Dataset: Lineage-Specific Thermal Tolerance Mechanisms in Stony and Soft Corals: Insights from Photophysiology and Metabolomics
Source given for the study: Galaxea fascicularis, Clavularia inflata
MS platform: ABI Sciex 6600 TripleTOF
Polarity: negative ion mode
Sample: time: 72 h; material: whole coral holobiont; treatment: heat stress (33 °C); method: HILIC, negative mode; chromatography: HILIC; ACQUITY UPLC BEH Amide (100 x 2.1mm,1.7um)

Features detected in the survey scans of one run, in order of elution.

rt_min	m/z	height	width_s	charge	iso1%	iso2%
3.02	572.198	5.1e3	2	-	-	-
3.02	503.282	4.3e3	2	-	-	-
3.02	460.828	3.8e3	3	-	-	-
3.02	988.675	3.1e3	2	-	-	-
3.02	957.628	1.8e3	2	-	-	-
3.03	500.276	2.4e4	5	-	-	-
3.03	474.341	2.0e4	4	1	24	-
3.03	1019.491	1.7e4	3	1	41	-
3.03	369.227	1.4e4	4	-	-	-
3.03	578.301	1.3e4	4	1	26	-
3.03	1015.483	1.0e4	2	-	-	-
3.03	460.281	9.7e3	4	1	20	-
3.03	1055.469	6.9e3	2	-	-	-
3.03	836.536	6.1e3	4	1	55	-
3.03	925.650	5.8e3	3	-	-	-
3.03	405.196	5.6e3	3	-	-	-
3.03	1053.459	4.5e3	4	-	-	-
3.03	536.367	2.7e3	4	-	-	-
3.03	405.096	2.7e3	3	-	-	-
3.03	519.325	2.3e3	5	-	-	-
3.04	838.556	3.3e4	5	1	53	17
3.04	552.303	2.2e4	2	-	-	-
3.04	223.072	2.0e4	4	-	-	-
3.04	550.268	1.5e4	4	-	-	-
3.04	404.185	1.5e4	4	-	-	-
3.04	522.319	1.2e4	3	-	-	-
3.04	1003.613	1.1e4	2	-	-	-
3.04	337.139	9.5e3	2	-	-	-
3.04	494.310	9.2e3	4	-	-	-
3.04	548.376	6.5e3	4	-	-	-
3.04	495.234	6.0e3	4	-	-	-
3.04	381.040	5.8e3	2	-	-	-
3.04	584.348	4.9e3	3	-	-	-
3.04	824.576	4.5e3	8	1	52	-
3.04	698.222	3.5e3	3	-	-	-
3.04	355.173	3.3e3	6	-	-	-
3.04	177.030	2.7e3	4	-	-	-
3.04	796.550	2.6e3	6	-	-	-
3.04	149.036	2.4e3	2	-	-	-
3.04	822.567	2.3e3	5	-	-	-
